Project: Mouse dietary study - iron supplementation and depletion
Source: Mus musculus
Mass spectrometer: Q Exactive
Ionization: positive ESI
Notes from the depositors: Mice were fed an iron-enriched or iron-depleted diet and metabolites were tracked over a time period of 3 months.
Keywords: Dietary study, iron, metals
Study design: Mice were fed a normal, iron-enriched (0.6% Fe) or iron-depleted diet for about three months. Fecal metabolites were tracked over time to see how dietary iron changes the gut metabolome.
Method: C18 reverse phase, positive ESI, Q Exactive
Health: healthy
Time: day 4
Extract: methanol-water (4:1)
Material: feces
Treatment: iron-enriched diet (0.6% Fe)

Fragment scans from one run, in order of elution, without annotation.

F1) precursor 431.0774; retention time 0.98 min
strong (>30%): 363.090
medium (5-30%): 90.977 104.993 116.993 135.003 185.042 201.037 205.009 225.035
weak (<5%): 147.003 158.964 226.952 247.019 265.030 295.040 306.321 306.354 385.071

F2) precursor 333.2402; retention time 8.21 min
strong (>30%): 333.240
medium (5-30%): 306.096 306.131
weak (<5%): 238.814

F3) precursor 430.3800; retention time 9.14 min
strong (>30%): 164.083 165.091 430.381
medium (5-30%): 136.089 166.095 205.123
weak (<5%): 121.065 137.097 149.097 306.145 306.194 306.230 387.321

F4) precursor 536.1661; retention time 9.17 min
strong (>30%): 299.062
medium (5-30%): 91.058 149.045 167.056 225.044 239.095 281.051 283.031 344.977 359.028 415.037 503.107
weak (<5%): 114.073 221.085 223.064 306.181 306.225 306.255

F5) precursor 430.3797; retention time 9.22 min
strong (>30%): 164.084 165.091 430.381
medium (5-30%): 136.089 166.095 205.123 306.196
weak (<5%): 83.060 137.096 149.096 150.100 163.112 177.092 191.107 206.125 306.146 306.232 306.259

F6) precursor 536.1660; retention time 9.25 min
strong (>30%): 299.062
medium (5-30%): 91.058 149.045 167.056 239.095 281.051 283.030 344.977 359.029 415.036 503.109
weak (<5%): 221.085 223.064 225.043 266.999 297.084 322.079 519.137

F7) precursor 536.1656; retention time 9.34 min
strong (>30%): 299.062
medium (5-30%): 91.058 149.045 167.056 239.095 281.051 283.031 344.977 359.029 415.037 503.108
weak (<5%): 221.084 223.064 225.043 267.000 297.083 341.019 519.141

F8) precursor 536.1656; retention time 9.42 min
strong (>30%): 299.062
medium (5-30%): 91.058 149.045 167.055 239.095 281.051 283.031 344.976 359.028 415.036 503.108
weak (<5%): 221.085 223.064 225.043 306.277 306.311 326.967 355.070

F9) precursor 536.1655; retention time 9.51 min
strong (>30%): 299.062
medium (5-30%): 91.058 149.045 167.056 239.095 281.051 283.031 344.977 359.028 415.037 503.112
weak (<5%): 221.086 223.064 225.043 306.212 306.256 306.286 341.022

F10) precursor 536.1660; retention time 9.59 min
strong (>30%): 299.062
medium (5-30%): 91.058 149.045 167.056 223.064 225.044 239.095 281.051 283.031 344.977 359.029 415.038 503.110
weak (<5%): 221.085 306.134 306.197 324.985 359.071
